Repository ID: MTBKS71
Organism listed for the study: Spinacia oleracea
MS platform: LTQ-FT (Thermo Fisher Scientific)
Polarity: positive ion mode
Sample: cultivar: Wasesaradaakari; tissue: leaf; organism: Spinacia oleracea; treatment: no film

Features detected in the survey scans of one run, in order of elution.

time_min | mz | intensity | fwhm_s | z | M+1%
15.18 | 1382.063 | 1.6e4 | 9 | - | -
15.18 | 921.393 | 1.6e4 | 9 | - | -
15.18 | 1105.662 | 1.5e4 | 18 | - | -
15.18 | 502.583 | 1.5e4 | 16 | - | -
15.18 | 460.702 | 1.4e4 | 16 | - | -
15.18 | 368.563 | 9.5e3 | 13 | - | -
15.21 | 691.027 | 2.4e4 | 18 | - | -
15.21 | 789.747 | 1.9e4 | 43 | - | -
15.21 | 547.251 | 1.6e4 | 7 | - | -
15.21 | 394.883 | 1.6e4 | 18 | - | -
15.21 | 1105.628 | 1.6e4 | 43 | - | -
15.21 | 502.576 | 1.4e4 | 16 | - | -
15.21 | 460.696 | 1.4e4 | 16 | - | -
15.21 | 425.259 | 1.3e4 | 20 | - | -
15.21 | 752.224 | 1.1e4 | 11 | - | -
15.21 | 625.276 | 8.2e3 | 26 | - | -
15.24 | 614.271 | 2.2e4 | 22 | - | -
15.24 | 552.846 | 1.8e4 | 16 | - | -
15.24 | 1266.776 | 1.8e4 | 11 | 1 | 79
15.24 | 425.269 | 1.6e4 | 20 | - | -
15.24 | 414.285 | 1.1e4 | 9 | - | -
15.27 | 651.453 | 2.8e4 | 9 | - | -
15.27 | 651.053 | 2.1e4 | 7 | - | -
15.27 | 1382.017 | 1.5e4 | 16 | - | -
15.27 | 502.569 | 1.1e4 | 12 | - | -
15.27 | 460.689 | 1.1e4 | 24 | - | -
15.27 | 394.874 | 1.0e4 | 18 | - | -
15.30 | 651.253 | 2.3e4 | 9 | - | -
15.30 | 651.853 | 1.5e4 | 7 | - | -
15.30 | 921.367 | 1.5e4 | 16 | - | -
15.30 | 433.128 | 9.8e3 | 18 | - | -
15.30 | 425.252 | 9.6e3 | 24 | - | -
15.36 | 717.620 | 2.1e4 | 7 | 3 | 121
15.39 | 460.704 | 7.5e3 | 10 | - | -
15.45 | 691.061 | 1.2e4 | 12 | - | -
15.45 | 308.001 | 9.0e3 | 25 | - | -
15.45 | 502.595 | 8.3e3 | 30 | - | -
15.49 | 236.184 | 1.4e4 | 19 | - | -
15.49 | 614.278 | 1.2e4 | 13 | - | -
15.52 | 350.117 | 2.1e4 | 60 | - | -
15.52 | 355.150 | 1.2e4 | 10 | - | -
15.58 | 614.289 | 1.4e4 | 35 | - | -
15.58 | 502.601 | 9.1e3 | 37 | - | -
15.62 | 637.246 | 2.8e4 | 10 | - | -
15.62 | 456.163 | 2.0e4 | 8 | - | -
15.62 | 637.647 | 1.2e4 | 8 | - | -
15.62 | 552.861 | 1.2e4 | 23 | - | -
15.65 | 637.447 | 1.9e4 | 8 | - | -
15.65 | 636.845 | 1.9e4 | 10 | 1 | 41
15.68 | 691.074 | 1.6e4 | 21 | - | -
15.68 | 552.866 | 1.4e4 | 14 | - | -
15.68 | 1139.656 | 1.3e4 | 98 | - | -
15.68 | 789.790 | 1.2e4 | 21 | - | -
15.68 | 921.423 | 1.0e4 | 19 | - | -
15.68 | 394.906 | 1.0e4 | 12 | - | -
15.68 | 541.282 | 9.6e3 | 21 | - | -
15.68 | 1105.697 | 9.2e3 | 10 | - | -
15.68 | 425.283 | 8.7e3 | 17 | - | -
15.68 | 460.720 | 8.6e3 | 21 | - | -
15.72 | 812.419 | 1.1e4 | 38 | - | -
15.72 | 249.206 | 8.6e3 | 51 | - | -
15.72 | 220.118 | 7.8e3 | 8 | - | -
15.75 | 460.704 | 8.3e3 | 49 | - | -
15.75 | 266.233 | 7.6e3 | 44 | 1 | 22
15.78 | 303.794 | 1.9e4 | 13 | - | -
15.78 | 516.231 | 1.2e4 | 13 | - | -
15.81 | 540.948 | 2.3e4 | 69 | - | -
15.81 | 691.055 | 1.7e4 | 41 | - | -
15.84 | 691.034 | 1.3e4 | 6 | - | -
15.84 | 552.831 | 9.0e3 | 11 | - | -
15.84 | 309.998 | 9.0e3 | 47 | - | -
15.87 | 729.210 | 2.4e4 | 8 | 1 | 24
15.87 | 612.230 | 1.8e4 | 6 | - | -
15.87 | 746.236 | 1.4e4 | 10 | - | -
15.87 | 711.199 | 1.4e4 | 10 | - | -
15.87 | 448.189 | 1.4e4 | 8 | - | -
15.90 | 316.085 | 9.9e3 | 8 | - | -
15.94 | 614.280 | 1.5e4 | 47 | - | -
15.94 | 394.900 | 1.0e4 | 51 | - | -
15.97 | 691.064 | 1.5e4 | 12 | - | -
15.97 | 1382.075 | 9.9e3 | 19 | - | -
15.97 | 1105.672 | 9.9e3 | 21 | - | -
15.97 | 621.278 | 9.5e3 | 33 | - | -
16.00 | 614.269 | 1.4e4 | 23 | - | -
16.00 | 789.775 | 1.3e4 | 41 | - | -
16.00 | 552.851 | 1.3e4 | 25 | - | -
16.07 | 768.307 | 2.2e4 | 10 | - | -
16.10 | 425.272 | 9.9e3 | 12 | - | -
16.10 | 541.281 | 8.9e3 | 33 | 3 | 56
16.14 | 434.725 | 2.3e4 | 14 | 2 | 55
16.14 | 612.230 | 1.4e4 | 8 | - | -
16.14 | 308.001 | 1.0e4 | 8 | - | -
16.14 | 522.274 | 9.1e3 | 12 | - | -
16.17 | 614.260 | 1.3e4 | 20 | - | -
16.17 | 460.697 | 8.1e3 | 12 | - | -
16.20 | 522.074 | 1.4e4 | 14 | - | -
16.20 | 521.874 | 1.3e4 | 8 | - | -
16.20 | 652.342 | 1.1e4 | 10 | - | -
16.24 | 236.184 | 1.7e4 | 20 | - | -
16.24 | 652.091 | 1.0e4 | 12 | 2 | 65
16.24 | 502.581 | 7.5e3 | 16 | - | -
16.24 | 394.884 | 7.5e3 | 12 | - | -
16.27 | 499.265 | 2.3e4 | 8 | - | -
16.27 | 460.091 | 1.8e4 | 10 | - | -
16.27 | 1382.058 | 9.1e3 | 18 | - | -
16.27 | 1105.659 | 9.0e3 | 10 | - | -
16.27 | 502.587 | 8.9e3 | 18 | - | -
16.30 | 543.789 | 1.7e4 | 10 | - | -
16.30 | 544.040 | 1.5e4 | 8 | - | -
16.30 | 724.717 | 1.0e4 | 8 | 3 | 104
16.33 | 623.580 | 1.5e4 | 12 | 2 | 88
16.33 | 541.282 | 1.2e4 | 29 | - | -
16.33 | 552.845 | 1.2e4 | 24 | - | -
16.33 | 921.391 | 1.0e4 | 12 | - | -
16.33 | 309.998 | 8.5e3 | 16 | - | -
16.36 | 499.467 | 3.0e4 | 12 | - | -
16.36 | 499.667 | 2.3e4 | 10 | - | -
16.36 | 623.831 | 1.8e4 | 10 | 2 | 51
16.36 | 691.074 | 1.5e4 | 18 | - | -
16.36 | 614.293 | 1.5e4 | 16 | - | -
16.36 | 552.865 | 1.4e4 | 12 | - | -
16.36 | 394.906 | 1.0e4 | 20 | - | -
16.36 | 460.722 | 9.8e3 | 16 | - | -
16.40 | 389.098 | 1.3e4 | 10 | - | -
16.40 | 789.802 | 1.3e4 | 24 | - | -
16.40 | 502.607 | 1.1e4 | 24 | - | -
16.40 | 921.431 | 9.2e3 | 14 | - | -
16.40 | 425.283 | 8.9e3 | 18 | - | -
16.43 | 873.221 | 1.9e4 | 14 | 1 | 39
16.43 | 541.485 | 1.5e4 | 12 | - | -
16.43 | 614.300 | 1.4e4 | 8 | - | -
16.43 | 552.871 | 1.3e4 | 8 | - | -
16.43 | 425.289 | 8.0e3 | 16 | - | -
16.43 | 676.354 | 7.3e3 | 16 | - | -
16.46 | 541.686 | 1.1e4 | 12 | - | -
16.46 | 921.405 | 1.0e4 | 22 | - | -
16.46 | 1105.675 | 1.0e4 | 22 | - | -
16.46 | 676.604 | 9.6e3 | 10 | - | -
16.50 | 552.849 | 1.4e4 | 31 | - | -
16.50 | 394.900 | 8.1e3 | 16 | - | -
16.50 | 308.001 | 7.9e3 | 22 | - | -
16.53 | 432.398 | 1.0e4 | 8 | 3 | 49
16.56 | 518.677 | 2.8e4 | 12 | - | -
16.56 | 518.877 | 2.0e4 | 14 | - | -
16.56 | 552.837 | 1.5e4 | 12 | - | -
16.56 | 648.345 | 1.4e4 | 6 | - | -
16.56 | 648.094 | 1.3e4 | 8 | - | -
16.56 | 519.078 | 1.3e4 | 8 | - | -
16.59 | 518.476 | 2.4e4 | 12 | - | -
16.59 | 536.198 | 1.8e4 | 8 | - | -
16.59 | 460.705 | 1.1e4 | 42 | - | -
16.59 | 647.843 | 9.0e3 | 14 | - | -
16.59 | 394.896 | 9.0e3 | 27 | - | -
16.59 | 394.165 | 8.5e3 | 8 | - | -
16.63 | 1140.659 | 9.2e3 | 150 | - | -
16.66 | 350.117 | 2.3e4 | 13 | - | -
16.66 | 691.057 | 1.7e4 | 33 | - | -
16.66 | 789.776 | 1.4e4 | 16 | - | -
16.66 | 394.893 | 9.9e3 | 16 | - | -
16.69 | 236.184 | 1.6e4 | 10 | - | -
16.69 | 717.503 | 1.4e4 | 8 | - | -
16.69 | 502.594 | 1.1e4 | 37 | - | -
16.69 | 717.253 | 9.5e3 | 8 | 2 | 106
16.69 | 425.269 | 8.9e3 | 16 | - | -
16.72 | 308.001 | 8.1e3 | 15 | - | -
16.76 | 551.353 | 1.3e4 | 16 | - | -
16.76 | 309.998 | 9.5e3 | 37 | - | -
16.76 | 1382.107 | 9.0e3 | 13 | - | -
16.76 | 394.905 | 8.6e3 | 7 | - | -
16.82 | 394.888 | 1.2e4 | 25 | - | -
16.82 | 342.176 | 9.2e3 | 11 | - | -
16.82 | 368.563 | 7.7e3 | 30 | - | -
16.85 | 325.150 | 1.7e4 | 9 | - | -
16.85 | 614.265 | 1.6e4 | 25 | - | -
16.85 | 236.184 | 1.5e4 | 12 | - | -
16.85 | 553.501 | 1.4e4 | 9 | - | -
16.85 | 249.206 | 8.7e3 | 70 | - | -
16.90 | 614.246 | 1.8e4 | 14 | - | -
16.90 | 1105.616 | 1.2e4 | 14 | - | -
16.90 | 1381.999 | 1.1e4 | 12 | - | -
16.90 | 921.353 | 1.1e4 | 14 | - | -
16.90 | 425.249 | 1.0e4 | 16 | - | -
16.90 | 308.001 | 9.8e3 | 10 | - | -
16.93 | 336.817 | 1.9e4 | 12 | - | -
16.93 | 810.889 | 1.1e4 | 408 | - | -
16.96 | 552.819 | 1.6e4 | 11 | - | -
16.96 | 614.240 | 1.3e4 | 14 | - | -
16.96 | 502.564 | 1.1e4 | 9 | - | -
16.96 | 614.230 | 9.0e3 | 12 | - | -
16.96 | 394.869 | 8.2e3 | 7 | - | -
16.96 | 552.810 | 7.6e3 | 9 | - | -
16.99 | 350.117 | 2.2e4 | 32 | 1 | 22
16.99 | 691.020 | 1.9e4 | 34 | - | -
16.99 | 589.567 | 1.5e4 | 5 | - | -
16.99 | 394.875 | 1.2e4 | 14 | - | -
16.99 | 812.420 | 9.0e3 | 80 | - | -
17.02 | 298.097 | 1.8e4 | 7 | - | -
17.02 | 551.353 | 1.2e4 | 15 | - | -
17.02 | 541.282 | 1.1e4 | 29 | - | -
17.02 | 425.259 | 1.1e4 | 35 | - | -
17.02 | 805.354 | 9.9e3 | 9 | 3 | 114
17.02 | 393.586 | 8.7e3 | 7 | - | -
17.02 | 312.156 | 8.3e3 | 9 | - | -
17.02 | 266.233 | 7.3e3 | 24 | - | -
17.02 | 805.521 | 7.3e3 | 13 | 3 | 78
17.05 | 652.834 | 2.5e4 | 7 | - | -
17.05 | 255.091 | 1.8e4 | 9 | - | -
17.05 | 786.166 | 1.4e4 | 9 | - | -
17.05 | 460.700 | 9.5e3 | 27 | - | -
17.08 | 502.586 | 1.2e4 | 11 | - | -
17.08 | 425.264 | 1.0e4 | 13 | - | -
17.12 | 413.142 | 2.9e4 | 8 | - | -
17.12 | 517.229 | 2.1e4 | 8 | - | -
17.12 | 614.267 | 2.0e4 | 8 | - | -
17.12 | 552.850 | 1.6e4 | 10 | - | -
17.12 | 386.202 | 1.4e4 | 8 | - | -
17.12 | 394.890 | 1.2e4 | 13 | - | -
17.18 | 502.572 | 1.1e4 | 12 | - | -
17.18 | 381.036 | 8.9e3 | 65 | - | -
17.21 | 540.948 | 2.9e4 | 73 | - | -
17.21 | 236.184 | 1.7e4 | 14 | - | -
17.21 | 602.076 | 1.4e4 | 8 | - | -
17.21 | 388.124 | 1.3e4 | 10 | - | -
17.21 | 802.853 | 9.9e3 | 10 | 2 | 51
17.21 | 481.862 | 9.0e3 | 8 | - | -
17.21 | 802.687 | 7.5e3 | 12 | 2 | 92
17.24 | 614.240 | 1.6e4 | 16 | - | -
17.24 | 691.011 | 1.6e4 | 8 | - | -
17.24 | 493.156 | 1.5e4 | 8 | - | -
17.24 | 552.818 | 1.4e4 | 12 | - | -
17.24 | 789.730 | 1.4e4 | 12 | - | -
17.24 | 611.661 | 1.3e4 | 8 | - | -
17.24 | 394.874 | 1.1e4 | 8 | - | -
17.24 | 309.998 | 1.0e4 | 17 | - | -
17.24 | 743.037 | 9.9e3 | 8 | - | -
17.24 | 425.248 | 9.2e3 | 8 | - | -
17.24 | 502.558 | 8.8e3 | 14 | - | -
17.24 | 502.564 | 8.5e3 | 17 | - | -
17.24 | 394.869 | 8.3e3 | 8 | - | -
17.24 | 460.686 | 8.2e3 | 14 | - | -
17.31 | 469.354 | 1.0e4 | 95 | - | -
17.31 | 223.133 | 7.9e3 | 8 | - | -
17.34 | 255.091 | 1.7e4 | 6 | - | -
17.34 | 349.489 | 1.3e4 | 12 | - | -
17.38 | 614.267 | 1.7e4 | 15 | - | -
17.38 | 425.266 | 1.1e4 | 15 | - | -
17.41 | 789.762 | 1.7e4 | 13 | - | -
17.41 | 541.282 | 1.4e4 | 16 | - | -
17.41 | 356.156 | 8.9e3 | 8 | - | -
17.44 | 350.117 | 2.2e4 | 27 | - | -
17.44 | 236.184 | 1.7e4 | 24 | - | -
17.44 | 237.124 | 7.5e3 | 8 | - | -
17.47 | 656.744 | 1.6e4 | 11 | - | -
17.47 | 394.878 | 9.7e3 | 10 | - | -
17.47 | 266.233 | 7.7e3 | 26 | - | -
17.50 | 547.288 | 2.4e4 | 7 | 3 | 66
17.50 | 547.455 | 2.3e4 | 7 | 3 | 67
17.50 | 657.145 | 1.3e4 | 9 | - | -
17.50 | 394.884 | 1.2e4 | 27 | - | -
17.50 | 656.945 | 1.1e4 | 11 | - | -
17.50 | 460.696 | 9.9e3 | 23 | - | -
17.53 | 691.061 | 2.4e4 | 7 | - | -
17.53 | 614.279 | 2.3e4 | 11 | - | -
17.53 | 425.272 | 1.3e4 | 11 | - | -
17.53 | 502.594 | 1.3e4 | 12 | - | -
17.59 | 308.001 | 8.1e3 | 20 | - | -
17.62 | 667.852 | 2.8e4 | 10 | 2 | 71
17.62 | 710.194 | 2.2e4 | 14 | 1 | 31
17.62 | 789.761 | 1.8e4 | 5 | - | -
17.62 | 231.171 | 8.5e3 | 7 | - | -
17.65 | 811.278 | 2.6e4 | 7 | - | -
17.65 | 789.736 | 2.1e4 | 16 | - | -
17.65 | 791.644 | 2.0e4 | 7 | - | -
17.65 | 1381.998 | 1.7e4 | 18 | - | -
17.65 | 921.352 | 1.7e4 | 16 | - | -
17.65 | 1305.789 | 1.7e4 | 9 | 1 | 82
17.65 | 502.571 | 1.6e4 | 24 | - | -
17.65 | 394.879 | 1.5e4 | 14 | - | -
17.65 | 460.691 | 1.5e4 | 27 | - | -
17.65 | 905.357 | 7.6e3 | 9 | - | -
17.65 | 327.729 | 7.2e3 | 23 | - | -
17.67 | 691.025 | 2.7e4 | 25 | - | -
17.67 | 614.244 | 2.5e4 | 16 | - | -
17.67 | 791.894 | 2.1e4 | 7 | - | -
17.67 | 425.250 | 1.4e4 | 20 | - | -
17.67 | 1105.613 | 1.4e4 | 14 | - | -
17.67 | 552.801 | 1.4e4 | 11 | - | -
17.67 | 394.874 | 1.2e4 | 12 | - | -
17.67 | 460.684 | 1.2e4 | 16 | - | -
17.67 | 425.235 | 9.7e3 | 12 | - | -
17.67 | 921.325 | 8.7e3 | 12 | - | -
17.67 | 453.296 | 8.2e3 | 5 | - | -
17.67 | 789.707 | 8.1e3 | 12 | - | -
17.67 | 368.539 | 7.4e3 | 9 | - | -
17.67 | 368.550 | 7.2e3 | 27 | - | -
17.70 | 561.497 | 2.4e4 | 7 | - | -
17.70 | 691.006 | 2.1e4 | 11 | - | -
17.70 | 614.230 | 1.9e4 | 11 | - | -
17.70 | 552.811 | 1.8e4 | 11 | - | -
17.70 | 425.243 | 1.4e4 | 7 | - | -
17.70 | 502.556 | 1.4e4 | 9 | - | -
17.70 | 394.868 | 1.3e4 | 9 | - | -
17.70 | 460.678 | 1.2e4 | 7 | - | -
17.70 | 791.394 | 1.2e4 | 9 | - | -
17.70 | 537.278 | 1.1e4 | 11 | 2 | 44
17.70 | 562.099 | 1.1e4 | 9 | - | -
17.70 | 222.116 | 1.0e4 | 11 | - | -
17.73 | 552.824 | 2.2e4 | 25 | - | -
17.76 | 389.108 | 2.0e4 | 8 | - | -
17.76 | 406.135 | 1.1e4 | 8 | - | -
17.80 | 550.177 | 2.2e4 | 8 | - | -
17.80 | 212.055 | 1.1e4 | 11 | - | -
17.80 | 339.093 | 1.0e4 | 6 | - | -
17.83 | 381.036 | 7.3e3 | 17 | - | -
17.86 | 614.251 | 1.8e4 | 17 | - | -
17.86 | 552.828 | 1.7e4 | 27 | - | -
17.86 | 789.744 | 1.4e4 | 13 | - | -
17.86 | 1382.027 | 1.2e4 | 32 | - | -
17.86 | 425.255 | 1.2e4 | 35 | - | -
17.86 | 266.233 | 7.5e3 | 17 | - | -
17.89 | 308.001 | 9.8e3 | 15 | - | -
17.92 | 540.948 | 2.5e4 | 17 | - | -
17.92 | 368.557 | 7.7e3 | 40 | - | -
17.96 | 473.202 | 1.6e4 | 8 | - | -
17.96 | 921.386 | 1.1e4 | 15 | - | -
17.96 | 502.584 | 8.3e3 | 21 | - | -
17.96 | 425.264 | 7.9e3 | 32 | - | -
17.99 | 533.151 | 2.4e4 | 10 | - | -
17.99 | 791.044 | 1.8e4 | 8 | 2 | 140
17.99 | 339.092 | 1.4e4 | 8 | - | -
17.99 | 394.892 | 1.1e4 | 27 | - | -
17.99 | 359.734 | 7.5e3 | 98 | - | -
18.02 | 312.108 | 2.6e4 | 9 | - | -
18.02 | 490.025 | 2.3e4 | 8 | - | -
18.02 | 392.021 | 2.1e4 | 10 | - | -
18.02 | 392.222 | 2.0e4 | 9 | - | -
18.02 | 921.372 | 1.1e4 | 32 | - | -
18.02 | 392.422 | 1.1e4 | 8 | - | -
18.05 | 614.257 | 2.1e4 | 23 | - | -
18.05 | 236.184 | 2.0e4 | 69 | - | -
18.05 | 552.833 | 1.8e4 | 30 | - | -
18.05 | 789.753 | 1.6e4 | 25 | - | -
18.05 | 425.259 | 1.3e4 | 30 | - | -
18.05 | 460.698 | 1.3e4 | 63 | - | -
18.05 | 394.884 | 1.3e4 | 38 | - | -
18.05 | 1105.636 | 1.2e4 | 32 | - | -
18.05 | 368.562 | 1.0e4 | 48 | - | -
18.08 | 309.998 | 1.1e4 | 56 | - | -
18.08 | 786.250 | 9.2e3 | 7 | - | -
18.11 | 566.638 | 1.0e4 | 9 | - | -
18.11 | 394.896 | 8.8e3 | 13 | - | -
18.11 | 679.565 | 8.6e3 | 8 | - | -
18.11 | 266.233 | 8.6e3 | 27 | - | -
18.14 | 566.472 | 1.1e4 | 8 | - | -
18.14 | 803.226 | 1.1e4 | 9 | - | -
18.14 | 679.765 | 8.3e3 | 13 | - | -
18.14 | 638.660 | 8.0e3 | 8 | - | -
18.14 | 368.566 | 7.5e3 | 19 | - | -
18.18 | 691.056 | 1.9e4 | 17 | - | -
18.18 | 614.268 | 1.8e4 | 23 | - | -
18.18 | 552.846 | 1.6e4 | 25 | - | -
18.18 | 695.950 | 1.3e4 | 8 | - | -
18.18 | 502.589 | 1.2e4 | 15 | - | -
18.18 | 425.268 | 1.2e4 | 19 | - | -
18.18 | 909.368 | 1.1e4 | 9 | 1 | 62
18.18 | 579.958 | 9.0e3 | 8 | - | -
18.18 | 696.351 | 7.7e3 | 9 | - | -
18.18 | 679.964 | 7.3e3 | 9 | - | -
18.21 | 1119.729 | 2.2e4 | 69 | - | -
18.21 | 696.150 | 2.1e4 | 10 | - | -
18.21 | 695.749 | 1.5e4 | 8 | - | -
18.21 | 1124.684 | 1.1e4 | 71 | 1 | 43
18.21 | 308.001 | 9.6e3 | 13 | - | -
18.24 | 389.108 | 9.9e3 | 8 | - | -
18.24 | 1303.380 | 7.5e3 | 8 | - | -
18.27 | 611.288 | 1.9e4 | 364 | - | -
18.27 | 691.004 | 1.8e4 | 27 | - | -
18.27 | 614.227 | 1.6e4 | 17 | - | -
18.27 | 394.864 | 1.2e4 | 13 | - | -
18.27 | 425.236 | 1.1e4 | 13 | - | -
18.27 | 460.673 | 1.0e4 | 6 | - | -
18.27 | 612.210 | 9.1e3 | 67 | - | -
18.27 | 381.036 | 8.4e3 | 29 | - | -
18.27 | 368.539 | 7.3e3 | 13 | - | -
18.27 | 552.787 | 7.3e3 | 6 | - | -
18.30 | 697.367 | 1.0e4 | 8 | - | -
18.30 | 1053.720 | 8.4e3 | 10 | 3 | 212
18.30 | 615.042 | 7.8e3 | 19 | - | -
18.34 | 614.613 | 1.1e4 | 17 | - | -
18.37 | 614.899 | 1.3e4 | 17 | - | -
18.37 | 645.804 | 8.4e3 | 6 | - | -
18.37 | 883.817 | 8.2e3 | 10 | - | -
18.40 | 951.262 | 1.1e4 | 8 | - | -
18.40 | 266.233 | 7.7e3 | 19 | - | -
18.43 | 1118.726 | 2.9e4 | 71 | - | -
18.43 | 369.166 | 2.7e4 | 10 | - | -
18.43 | 691.018 | 1.7e4 | 30 | - | -
18.43 | 457.113 | 1.7e4 | 10 | - | -
18.43 | 614.241 | 1.6e4 | 28 | - | -
18.43 | 552.819 | 1.3e4 | 30 | - | -
